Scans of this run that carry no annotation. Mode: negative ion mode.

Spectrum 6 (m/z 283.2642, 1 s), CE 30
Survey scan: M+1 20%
283.264 100
201.026 5
99.045 4
55.901 2
107.896 2

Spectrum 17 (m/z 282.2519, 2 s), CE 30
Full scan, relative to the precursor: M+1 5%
282.252 100
113.113 7
164.952 7
125.843 7
170.848 6

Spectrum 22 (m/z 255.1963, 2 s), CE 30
255.197 100
173.045 9

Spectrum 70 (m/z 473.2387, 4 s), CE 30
59.014 100
58.691 36
154.756 35
57.034 34
143.767 32
107.340 31
110.807 31

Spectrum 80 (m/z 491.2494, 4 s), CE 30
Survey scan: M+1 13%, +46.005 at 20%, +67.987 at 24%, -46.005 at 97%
59.014 100
61.988 59
464.511 51
85.030 48

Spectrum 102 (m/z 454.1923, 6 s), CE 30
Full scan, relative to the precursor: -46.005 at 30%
61.988 100
353.412 19
59.014 19
215.959 16

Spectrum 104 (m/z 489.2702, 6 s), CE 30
59.014 100
61.988 56
284.491 55
87.009 51
57.774 48
70.205 48
94.539 47
74.514 45
72.777 43

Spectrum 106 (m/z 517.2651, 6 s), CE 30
61.988 100
59.014 92
60.044 86
158.976 81
267.085 80
289.784 73

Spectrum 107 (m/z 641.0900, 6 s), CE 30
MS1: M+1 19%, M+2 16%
94.997 100
236.876 69
80.996 67
523.255 65

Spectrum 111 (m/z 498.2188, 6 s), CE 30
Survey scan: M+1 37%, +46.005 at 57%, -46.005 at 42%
61.988 100
305.040 21
182.503 20
86.904 20

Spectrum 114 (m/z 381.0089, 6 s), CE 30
217.003 100
71.076 16
85.869 16
362.923 15

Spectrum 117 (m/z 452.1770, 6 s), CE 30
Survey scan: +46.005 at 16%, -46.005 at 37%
61.988 100
166.438 17
151.171 15
63.463 15
63.212 15
130.731 15
66.737 15
100.847 14

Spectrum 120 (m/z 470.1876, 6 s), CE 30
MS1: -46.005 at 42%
61.988 100
57.176 28
66.505 26
80.671 25

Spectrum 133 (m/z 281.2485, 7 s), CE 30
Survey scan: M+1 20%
281.249 100
281.183 1
281.141 1
281.330 1
281.312 1

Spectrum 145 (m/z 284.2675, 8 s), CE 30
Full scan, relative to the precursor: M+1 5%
284.268 100
59.014 8
205.969 8
56.045 7

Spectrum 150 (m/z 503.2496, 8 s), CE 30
59.014 100
87.009 80
86.163 78
83.278 76
169.235 74
73.960 73
339.465 72

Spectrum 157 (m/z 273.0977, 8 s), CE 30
59.014 100
213.078 93
273.101 67
87.009 50

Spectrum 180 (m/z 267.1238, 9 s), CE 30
84.088 100
82.048 96

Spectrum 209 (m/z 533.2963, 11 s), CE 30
61.988 100
349.234 99
189.197 83
366.191 83
279.276 82
93.048 81
164.811 80
164.197 80
244.293 77
156.073 76

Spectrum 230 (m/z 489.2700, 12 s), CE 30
59.014 100
87.009 60
100.933 47
61.988 43
222.847 40
195.192 35

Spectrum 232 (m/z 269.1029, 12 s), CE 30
53.076 100

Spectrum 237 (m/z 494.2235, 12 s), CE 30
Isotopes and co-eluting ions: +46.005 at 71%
61.988 100
349.283 22
381.833 18
279.692 18

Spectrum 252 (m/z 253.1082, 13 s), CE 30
209.156 100
59.014 43
146.964 42
191.845 36

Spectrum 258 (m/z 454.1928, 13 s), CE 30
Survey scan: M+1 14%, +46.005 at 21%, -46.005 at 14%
61.988 100
431.183 25
58.343 25
67.025 25
104.179 25
97.643 23

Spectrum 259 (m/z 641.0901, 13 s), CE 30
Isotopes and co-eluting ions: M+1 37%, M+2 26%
94.997 100
527.593 61
87.009 58
452.432 50

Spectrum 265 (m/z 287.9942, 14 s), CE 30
59.014 100
203.972 14
227.974 12
231.243 9

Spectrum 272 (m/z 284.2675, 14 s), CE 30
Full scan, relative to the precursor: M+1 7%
284.268 100
59.014 19
202.988 11
134.008 10
60.888 9

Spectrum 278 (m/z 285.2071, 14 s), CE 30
59.014 100
285.209 93
211.192 36
57.035 33

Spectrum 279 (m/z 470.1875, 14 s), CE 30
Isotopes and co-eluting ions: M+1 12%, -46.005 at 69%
61.988 100
119.959 20
81.032 19
129.860 18

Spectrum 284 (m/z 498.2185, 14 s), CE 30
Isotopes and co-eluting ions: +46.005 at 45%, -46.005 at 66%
61.988 100
59.014 27
59.275 22
306.541 18
96.840 18
100.874 17
62.211 17
77.472 16

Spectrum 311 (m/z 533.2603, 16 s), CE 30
87.538 100
233.054 85

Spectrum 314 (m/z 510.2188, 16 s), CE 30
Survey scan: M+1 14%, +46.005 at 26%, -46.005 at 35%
61.988 100
172.932 20
151.142 20
56.546 20

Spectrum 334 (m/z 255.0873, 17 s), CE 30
57.035 100

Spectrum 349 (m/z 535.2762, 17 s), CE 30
59.014 100
128.345 98
274.833 93
461.459 90
72.490 73
99.587 72

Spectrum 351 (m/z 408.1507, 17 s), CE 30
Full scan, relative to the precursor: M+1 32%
61.988 100
64.012 31
213.116 30
63.202 28

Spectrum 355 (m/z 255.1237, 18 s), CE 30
211.167 100

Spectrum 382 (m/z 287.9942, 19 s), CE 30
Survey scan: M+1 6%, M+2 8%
59.014 100
227.975 14
223.825 8
130.045 8

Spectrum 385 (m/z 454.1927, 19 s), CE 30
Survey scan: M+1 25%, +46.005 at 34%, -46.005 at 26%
61.988 100
56.265 27
101.501 25
192.941 23
52.504 23
105.371 23

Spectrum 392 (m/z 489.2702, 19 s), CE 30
59.014 100
97.010 82
224.132 77
332.727 77
74.056 71

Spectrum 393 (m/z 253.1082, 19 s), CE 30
209.155 100
112.981 34
122.016 33
62.078 32
129.008 31
106.052 30

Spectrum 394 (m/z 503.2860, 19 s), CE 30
59.014 100
61.988 81
104.943 59
218.229 54
469.392 52

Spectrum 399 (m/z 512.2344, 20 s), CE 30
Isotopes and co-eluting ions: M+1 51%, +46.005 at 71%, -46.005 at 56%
61.988 100
110.690 36
129.197 35

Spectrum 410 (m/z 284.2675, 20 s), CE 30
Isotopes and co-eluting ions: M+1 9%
284.267 100
59.014 12
250.973 9
175.795 8

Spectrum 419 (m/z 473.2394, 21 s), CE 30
59.014 100
436.264 61
87.009 57
76.020 52

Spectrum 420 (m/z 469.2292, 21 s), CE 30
61.988 100
245.996 19
260.117 18
189.179 15
319.217 15
66.033 15

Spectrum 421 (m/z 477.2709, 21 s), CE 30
59.014 100
217.002 42
61.988 39
145.050 38
57.035 35
260.197 29

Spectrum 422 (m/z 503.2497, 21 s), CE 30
59.014 100
66.198 73
54.572 62
69.766 59
372.538 56
199.159 56

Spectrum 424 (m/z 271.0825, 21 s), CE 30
87.009 100
183.103 59
71.073 52
150.140 50

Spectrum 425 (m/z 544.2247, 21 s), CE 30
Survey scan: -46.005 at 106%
61.988 100
462.808 29
190.137 28
82.954 28
175.798 28

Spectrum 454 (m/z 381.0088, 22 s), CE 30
217.004 100
59.014 24
61.988 22
368.165 17
86.048 17
97.131 17

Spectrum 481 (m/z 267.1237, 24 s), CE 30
153.887 100

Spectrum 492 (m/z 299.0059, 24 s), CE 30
217.003 100
59.014 23
87.009 9
276.981 8

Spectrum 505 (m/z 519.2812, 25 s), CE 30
104.608 100
68.767 98
87.205 98
118.641 98
61.819 91
227.959 88
115.416 84

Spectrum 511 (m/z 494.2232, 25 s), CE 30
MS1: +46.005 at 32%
61.988 100
120.866 23
149.845 22
287.986 21

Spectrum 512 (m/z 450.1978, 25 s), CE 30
61.988 100
209.111 28
63.907 23
241.116 21

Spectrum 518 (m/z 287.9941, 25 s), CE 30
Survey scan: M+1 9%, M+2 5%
59.014 100
227.974 12
251.224 10

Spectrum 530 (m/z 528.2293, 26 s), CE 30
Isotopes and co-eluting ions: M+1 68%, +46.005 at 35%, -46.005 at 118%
61.988 100
59.014 27
239.105 24
360.810 23

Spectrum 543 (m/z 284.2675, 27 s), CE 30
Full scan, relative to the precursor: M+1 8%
284.267 100
74.125 12
117.395 11
107.847 11
211.541 10

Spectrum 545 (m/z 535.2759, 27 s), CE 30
61.988 100
392.440 83

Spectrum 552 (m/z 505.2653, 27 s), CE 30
61.988 100
147.147 65
384.212 62
293.145 61
140.835 54

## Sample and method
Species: Caenorhabditis elegans
Acquired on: Thermo Orbitrap ID-X Tribrid
Material: whole worms (day 1 adults)
Time: day 1 adult
Medium: NGM plates with OP50, 51 mM NaCl
Genotype: osm-8(dr170) mutant
Method: negative mode lipidomics, C18
This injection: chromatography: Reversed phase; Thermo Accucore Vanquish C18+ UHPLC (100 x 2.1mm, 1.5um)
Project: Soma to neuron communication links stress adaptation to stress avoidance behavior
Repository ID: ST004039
